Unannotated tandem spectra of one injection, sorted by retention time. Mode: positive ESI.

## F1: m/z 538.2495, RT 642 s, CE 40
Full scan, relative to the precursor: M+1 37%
|Product m/z|int [%]|
|-----|-----|
|56.0762|5|
|141.8320|6|
|406.9832|6|
|502.2288|45|
|520.2361|37|
|538.2499|100|

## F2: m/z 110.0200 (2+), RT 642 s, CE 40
|Product m/z|int [%]|
|-----|-----|
|72.9369|5|
|86.5057|10|
|87.0040|100|
|87.5058|5|
|88.0044|5|
|96.0094|28|
|97.0094|9|
|98.5120|5|
|113.9635|27|
|131.9740|18|

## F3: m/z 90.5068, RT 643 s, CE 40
|Product m/z|int [%]|
|-----|-----|
|52.9333|20|
|53.9757|18|
|56.9650|100|
|67.5103|21|
|76.5151|26|
|84.5923|18|

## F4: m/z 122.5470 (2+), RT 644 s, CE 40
|Product m/z|int [%]|
|-----|-----|
|56.9650|81|
|58.5048|10|
|67.5100|37|
|70.0125|7|
|76.5150|37|
|79.0179|82|
|85.5206|5|
|88.0231|100|
|88.5250|4|
|90.5259|5|
|97.0285|10|
|99.5309|6|

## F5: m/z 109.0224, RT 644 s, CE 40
|Product m/z|int [%]|
|-----|-----|
|72.9370|5|
|74.9977|8|
|77.9986|5|
|84.0031|7|
|86.0065|14|
|87.0040|100|
|96.0093|27|

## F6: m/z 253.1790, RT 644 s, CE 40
|Product m/z|int [%]|
|-----|-----|
|56.5928|88|
|70.3562|100|
|71.0856|92|
|83.2674|98|
|83.5079|94|
|134.0921|97|

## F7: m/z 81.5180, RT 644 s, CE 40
|Product m/z|int [%]|
|-----|-----|
|54.0341|100|
|56.9651|95|
|74.0360|15|

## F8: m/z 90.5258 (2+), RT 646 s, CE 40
|Product m/z|int [%]|
|-----|-----|
|50.0531|23|
|51.9962|18|
|53.8693|21|
|55.1118|17|
|56.9650|100|
|59.7419|28|
|65.8544|20|
|66.6239|23|
|67.5098|20|
|102.1601|21|
|110.6367|19|
|127.4435|21|
|128.8116|21|
|139.5098|20|
|167.9507|20|

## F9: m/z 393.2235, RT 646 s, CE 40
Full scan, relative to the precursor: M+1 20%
|Product m/z|int [%]|
|-----|-----|
|73.8903|73|
|89.1221|67|
|145.0400|69|
|393.2226|100|

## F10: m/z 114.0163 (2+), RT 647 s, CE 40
|Product m/z|int [%]|
|-----|-----|
|59.5213|10|
|68.5266|6|
|71.0291|100|
|71.5294|7|
|80.0343|43|
|80.5350|5|
|82.5371|17|
|91.0012|4|

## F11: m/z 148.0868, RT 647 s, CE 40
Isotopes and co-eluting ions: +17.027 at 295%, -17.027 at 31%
|Product m/z|int [%]|
|-----|-----|
|62.9273|12|
|62.9304|12|
|64.9275|83|
|89.9050|13|
|123.9642|100|
|124.0142|17|
|125.9597|14|
|130.1571|12|
|148.0867|59|

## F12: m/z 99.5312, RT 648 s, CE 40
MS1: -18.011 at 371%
|Product m/z|int [%]|
|-----|-----|
|55.0546|64|
|72.0441|100|
|83.0129|77|
|88.9661|53|

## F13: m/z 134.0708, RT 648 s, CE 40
|Product m/z|int [%]|
|-----|-----|
|60.9576|6|
|71.0290|8|
|89.0021|24|
|90.0004|58|
|91.0003|5|
|95.0480|5|
|98.0073|34|
|99.0059|100|
|100.0058|22|
|108.0111|10|
|117.9593|8|
|119.9572|25|
|120.9653|5|
|121.9570|6|
|134.0708|40|

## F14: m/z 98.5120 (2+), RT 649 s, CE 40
|Product m/z|int [%]|
|-----|-----|
|56.0497|16|
|56.9651|66|
|57.0451|100|
|57.0531|39|
|66.4406|11|
|71.0490|11|
|72.0443|12|
|77.9568|9|
|82.0288|11|
|109.8375|10|
|116.9945|10|
|121.5066|10|
|136.0661|10|
|140.8438|10|

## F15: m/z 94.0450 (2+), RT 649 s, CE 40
|Product m/z|int [%]|
|-----|-----|
|59.5213|19|
|62.0239|4|
|68.5265|11|
|71.0291|100|
|71.5296|13|
|72.0279|6|
|80.0343|52|
|80.5349|6|
|82.5371|11|
|100.0243|4|

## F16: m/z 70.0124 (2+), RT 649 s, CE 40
|Product m/z|int [%]|
|-----|-----|
|139.5893|100|

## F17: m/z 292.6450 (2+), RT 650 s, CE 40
|Product m/z|int [%]|
|-----|-----|
|51.4189|72|
|63.1361|62|
|66.8984|100|
|70.7536|75|
|81.1647|71|
|109.0272|79|
|119.4784|66|
|166.5999|88|
|209.2019|75|
|235.8743|81|

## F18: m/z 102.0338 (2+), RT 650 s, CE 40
|Product m/z|int [%]|
|-----|-----|
|56.9651|100|
|58.5048|8|
|59.0607|13|
|60.0446|73|
|61.0397|14|
|67.5100|40|
|76.5150|37|
|79.0176|28|
|85.5206|8|
|88.0231|39|

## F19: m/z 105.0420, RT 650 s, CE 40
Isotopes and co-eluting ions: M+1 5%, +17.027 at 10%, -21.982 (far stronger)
|Product m/z|int [%]|
|-----|-----|
|58.0655|21|
|60.9580|100|
|64.0160|70|
|66.9196|11|
|90.0196|18|
|105.0448|95|

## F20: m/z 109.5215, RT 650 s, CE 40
|Product m/z|int [%]|
|-----|-----|
|72.9371|6|
|74.9976|6|
|77.9986|5|
|86.0063|7|
|87.0040|100|
|96.0092|24|

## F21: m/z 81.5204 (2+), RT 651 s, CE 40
|Product m/z|int [%]|
|-----|-----|
|54.0342|100|
|55.3001|24|
|56.9649|38|
|61.5590|22|
|69.1671|26|
|70.7880|24|
|73.6053|21|
|76.5151|42|
|85.3535|23|
|96.4928|23|
|124.8918|23|
|132.3493|24|
|141.7663|22|
|145.9356|23|
|159.4170|28|

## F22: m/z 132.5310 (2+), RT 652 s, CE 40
|Product m/z|int [%]|
|-----|-----|
|69.0699|10|
|86.0964|100|
|87.0996|7|
|88.0040|17|
|89.0021|13|
|97.0095|27|
|98.0072|25|
|99.5121|5|
|115.9638|6|
|117.9594|5|

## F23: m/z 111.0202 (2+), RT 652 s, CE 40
|Product m/z|int [%]|
|-----|-----|
|56.9650|8|
|69.0699|5|
|76.5151|19|
|85.5203|6|
|87.0039|100|
|87.5053|8|
|88.0039|42|
|89.0015|6|
|90.9474|5|
|96.0094|42|
|97.0096|74|
|98.0074|8|
|98.5118|9|
|108.5179|5|
|113.9635|33|
|115.9639|25|
|116.9717|5|
|131.9741|26|
|133.9739|7|
|137.7717|4|
|145.7309|5|

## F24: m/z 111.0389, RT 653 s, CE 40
|Product m/z|int [%]|
|-----|-----|
|56.9652|9|
|61.9964|4|
|72.9372|9|
|77.0130|5|
|77.9989|5|
|87.0040|100|
|88.0041|58|
|89.0019|9|
|96.0095|31|
|97.0094|82|
|98.0072|9|
|106.0155|7|

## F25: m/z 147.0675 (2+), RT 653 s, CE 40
|Product m/z|int [%]|
|-----|-----|
|56.9651|100|
|57.0703|27|
|64.9275|29|
|67.5101|26|
|69.0699|24|
|71.0855|8|
|76.5151|25|
|88.0231|4|
|97.9912|14|
|103.5387|9|
|112.5436|95|
|115.0470|5|
|116.0016|19|
|121.5491|31|
|123.9643|62|
|124.0147|14|
|124.0520|42|
|150.0078|14|
|161.0124|4|
|168.0182|12|
|189.0427|28|
|207.0532|34|

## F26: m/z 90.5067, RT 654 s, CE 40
|Product m/z|int [%]|
|-----|-----|
|51.1902|17|
|52.4634|18|
|56.9651|100|
|66.4931|17|
|74.3481|18|
|76.5153|41|

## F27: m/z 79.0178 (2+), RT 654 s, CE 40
|Product m/z|int [%]|
|-----|-----|
|52.0184|100|
|53.7047|18|
|60.0446|78|
|69.3077|22|
|87.9540|20|
|90.9051|20|
|92.0827|44|
|124.7920|21|

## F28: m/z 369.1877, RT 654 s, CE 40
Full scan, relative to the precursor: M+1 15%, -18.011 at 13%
|Product m/z|int [%]|
|-----|-----|
|53.2063|57|
|124.0868|100|
|299.5130|63|

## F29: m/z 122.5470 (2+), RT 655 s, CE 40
|Product m/z|int [%]|
|-----|-----|
|56.9650|82|
|58.5048|10|
|67.5099|39|
|70.0125|7|
|76.5152|37|
|79.0179|79|
|85.5206|5|
|88.0231|100|
|88.5250|4|
|90.5259|5|
|97.0285|10|
|99.5309|8|

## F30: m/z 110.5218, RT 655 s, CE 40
|Product m/z|int [%]|
|-----|-----|
|56.9651|7|
|72.9372|7|
|87.0041|100|
|88.0041|26|
|96.0093|26|
|97.0095|38|

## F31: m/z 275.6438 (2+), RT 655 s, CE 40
|Product m/z|int [%]|
|-----|-----|
|55.8225|79|
|56.3920|84|
|98.4119|85|
|116.1255|97|
|137.6613|85|
|197.9234|88|
|314.1717|85|
|541.9380|100|

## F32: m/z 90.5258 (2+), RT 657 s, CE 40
|Product m/z|int [%]|
|-----|-----|
|56.9651|100|
|57.6226|46|
|72.0263|49|
|95.6311|40|
|110.2976|42|
|113.4154|47|
|119.0604|43|
|175.4964|43|

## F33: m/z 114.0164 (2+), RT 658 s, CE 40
|Product m/z|int [%]|
|-----|-----|
|59.5213|10|
|62.0239|5|
|68.5266|7|
|71.0292|100|
|71.5299|7|
|80.0345|39|
|82.5370|15|
|91.5424|5|

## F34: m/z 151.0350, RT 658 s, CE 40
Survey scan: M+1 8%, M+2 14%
|Product m/z|int [%]|
|-----|-----|
|68.9522|5|
|79.0180|5|
|87.0040|6|
|88.0041|71|
|97.0096|100|
|100.0242|16|
|105.0030|13|
|106.0147|22|
|115.9638|28|
|116.9723|7|
|118.0349|4|
|128.0196|15|
|133.9745|21|
|138.9804|5|

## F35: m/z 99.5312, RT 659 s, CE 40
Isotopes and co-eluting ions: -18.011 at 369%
|Product m/z|int [%]|
|-----|-----|
|58.0653|100|
|60.0905|54|
|72.0445|60|
|82.0288|65|
|83.0124|70|
|84.9944|61|

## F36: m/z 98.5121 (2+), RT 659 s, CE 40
|Product m/z|int [%]|
|-----|-----|
|56.0497|15|
|56.9650|49|
|57.0450|100|
|57.0530|23|
|72.0443|48|
|76.2166|9|
|106.5452|11|
|191.1152|12|

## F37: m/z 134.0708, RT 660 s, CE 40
|Product m/z|int [%]|
|-----|-----|
|89.0021|22|
|90.0007|63|
|91.0007|20|
|98.0073|26|
|99.0060|100|
|100.0057|49|
|101.0119|7|
|108.0114|21|
|117.9589|7|
|119.9573|32|
|120.9655|6|
|121.9566|8|
|134.0712|23|

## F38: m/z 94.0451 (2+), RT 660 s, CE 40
|Product m/z|int [%]|
|-----|-----|
|59.5213|16|
|68.5265|14|
|71.0291|100|
|71.5297|14|
|72.0280|6|
|80.0344|50|
|80.5350|7|
|81.0331|4|
|82.5371|12|

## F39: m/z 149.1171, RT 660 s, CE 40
|Product m/z|int [%]|
|-----|-----|
|92.0825|100|
|95.0311|100|

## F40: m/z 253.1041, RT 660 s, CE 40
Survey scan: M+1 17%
|Product m/z|int [%]|
|-----|-----|
|61.9068|100|
|63.9577|83|
|96.9467|80|
|125.8079|91|

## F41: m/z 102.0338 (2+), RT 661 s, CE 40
|Product m/z|int [%]|
|-----|-----|
|56.9651|100|
|58.5049|14|
|59.0607|17|
|60.0447|69|
|61.0398|17|
|67.5100|54|
|76.5153|55|
|79.0180|21|
|88.0231|31|

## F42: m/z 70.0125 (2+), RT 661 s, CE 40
|Product m/z|int [%]|
|-----|-----|
|92.0827|100|
|109.8443|64|

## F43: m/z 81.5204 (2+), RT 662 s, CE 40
|Product m/z|int [%]|
|-----|-----|
|54.0341|100|
|76.5148|60|
|116.4431|56|

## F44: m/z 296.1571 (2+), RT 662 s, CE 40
|Product m/z|int [%]|
|-----|-----|
|69.0705|15|
|75.9457|16|
|78.1583|16|
|84.9598|100|
|92.0823|18|
|123.9318|17|
|158.9284|27|
|176.9386|37|
|183.3385|16|
|194.9504|19|
|232.9269|63|
|250.9382|38|
|267.0480|17|

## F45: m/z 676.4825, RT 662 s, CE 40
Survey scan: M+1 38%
|Product m/z|int [%]|
|-----|-----|
|59.0495|92|
|89.0596|100|
|93.8779|43|
|101.0595|76|
|288.0361|49|
|312.3625|46|
|398.2629|46|
|634.7177|50|

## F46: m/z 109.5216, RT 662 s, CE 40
|Product m/z|int [%]|
|-----|-----|
|72.9372|6|
|74.9978|7|
|77.9987|5|
|86.0065|5|
|87.0040|100|
|90.9474|4|
|96.0095|31|

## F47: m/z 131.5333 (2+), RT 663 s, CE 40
|Product m/z|int [%]|
|-----|-----|
|56.9651|5|
|76.5151|8|
|85.5206|8|
|87.0040|19|
|88.0043|58|
|89.0021|14|
|96.0094|4|
|97.0095|100|
|97.5114|5|
|98.0072|27|
|99.5120|22|
|100.5099|6|
|106.0146|12|
|108.5174|11|
|113.9635|4|
|115.9638|17|
|116.9719|9|
|117.9594|4|
|133.9748|18|

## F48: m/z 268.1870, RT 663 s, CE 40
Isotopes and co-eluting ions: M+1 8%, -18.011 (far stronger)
|Product m/z|int [%]|
|-----|-----|
|62.9490|86|
|96.0395|82|
|252.7478|81|
|268.1897|100|

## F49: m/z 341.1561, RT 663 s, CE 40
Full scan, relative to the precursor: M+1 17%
|Product m/z|int [%]|
|-----|-----|
|50.8783|77|
|51.7691|79|
|62.1352|76|
|62.1661|88|
|84.3619|80|
|86.5101|85|
|259.7986|84|
|299.3941|100|

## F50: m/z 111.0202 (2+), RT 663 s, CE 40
|Product m/z|int [%]|
|-----|-----|
|56.9651|15|
|67.4891|4|
|72.9371|4|
|76.5151|9|
|77.9990|6|
|85.5204|5|
|87.0040|100|
|87.5054|10|
|88.0042|44|
|89.0019|9|
|96.0095|21|
|97.0096|69|
|98.0077|25|
|106.0145|6|
|113.9633|32|
|115.9643|22|
|131.9742|19|
|133.9753|8|
|183.6348|4|

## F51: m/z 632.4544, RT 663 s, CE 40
|Product m/z|int [%]|
|-----|-----|
|57.0700|100|
|59.0494|78|
|89.0599|65|
|92.0827|97|
|339.0789|57|
|492.1844|67|

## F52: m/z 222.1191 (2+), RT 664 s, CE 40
|Product m/z|int [%]|
|-----|-----|
|62.7567|68|
|71.0640|60|
|81.6833|67|
|112.9665|75|
|197.2863|70|
|222.1186|74|
|225.0425|100|
|274.2304|71|

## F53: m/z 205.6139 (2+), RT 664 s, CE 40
|Product m/z|int [%]|
|-----|-----|
|62.2528|79|
|62.5576|82|
|67.8816|86|
|85.2024|100|
|107.0602|93|
|113.7393|82|
|129.1534|93|
|129.3023|89|
|283.8038|100|

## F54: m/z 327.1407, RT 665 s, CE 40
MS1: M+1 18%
|Product m/z|int [%]|
|-----|-----|
|121.0622|100|
|137.0575|70|
|164.0816|59|
|196.1842|48|
|197.0777|60|
|327.1418|98|

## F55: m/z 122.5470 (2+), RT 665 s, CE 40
|Product m/z|int [%]|
|-----|-----|
|56.9651|76|
|58.5048|10|
|67.5100|37|
|70.0126|7|
|76.5151|35|
|79.0177|78|
|85.5204|5|
|88.0232|100|
|90.5259|6|
|97.0285|10|
|99.5310|7|

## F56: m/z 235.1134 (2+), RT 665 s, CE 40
|Product m/z|int [%]|
|-----|-----|
|73.0307|79|
|95.2005|73|
|190.9673|88|
|334.6497|89|
|377.4555|100|
|413.4356|94|

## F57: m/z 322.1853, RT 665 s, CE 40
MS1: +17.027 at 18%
|Product m/z|int [%]|
|-----|-----|
|51.5873|88|
|54.1014|98|
|56.4556|94|
|83.8412|83|
|95.7544|90|
|174.3948|100|

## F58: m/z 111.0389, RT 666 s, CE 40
|Product m/z|int [%]|
|-----|-----|
|87.0041|100|
|88.0041|43|
|96.0093|30|
|97.0096|84|
|98.0069|6|
|106.0147|9|
|107.0124|5|

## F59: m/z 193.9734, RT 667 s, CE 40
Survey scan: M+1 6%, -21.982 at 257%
|Product m/z|int [%]|
|-----|-----|
|107.0490|18|
|135.0434|100|
|178.9787|12|

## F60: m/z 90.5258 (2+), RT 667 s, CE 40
|Product m/z|int [%]|
|-----|-----|
|51.7503|79|
|52.5293|70|
|53.9888|81|
|55.5502|60|
|55.9651|65|
|56.1388|61|
|56.9651|100|
|57.3224|65|
|73.0899|71|
|84.4319|71|
|85.4663|68|
|98.2702|72|
|170.5972|85|

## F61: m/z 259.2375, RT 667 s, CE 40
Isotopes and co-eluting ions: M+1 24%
|Product m/z|int [%]|
|-----|-----|
|54.7277|43|
|55.0546|58|
|55.1621|44|
|69.4915|52|
|93.7487|47|
|95.0856|61|
|107.4638|47|
|111.3164|48|
|120.2884|49|
|172.9522|100|

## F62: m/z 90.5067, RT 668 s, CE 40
|Product m/z|int [%]|
|-----|-----|
|52.0823|73|
|56.9651|100|
|65.7908|69|
|72.0445|64|
|76.5151|92|
|79.4071|66|

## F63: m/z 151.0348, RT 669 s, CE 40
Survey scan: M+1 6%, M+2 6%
|Product m/z|int [%]|
|-----|-----|
|87.0041|6|
|88.0042|46|
|91.0544|5|
|97.0096|100|
|100.0243|10|
|106.0147|16|
|111.0202|12|
|115.9639|24|
|116.9718|6|
|118.0349|5|
|123.0135|5|
|128.0186|5|
|133.9744|13|

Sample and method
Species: Canis lupus familiaris
MS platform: Thermo Q Exactive Orbitrap
Material: serum
Sample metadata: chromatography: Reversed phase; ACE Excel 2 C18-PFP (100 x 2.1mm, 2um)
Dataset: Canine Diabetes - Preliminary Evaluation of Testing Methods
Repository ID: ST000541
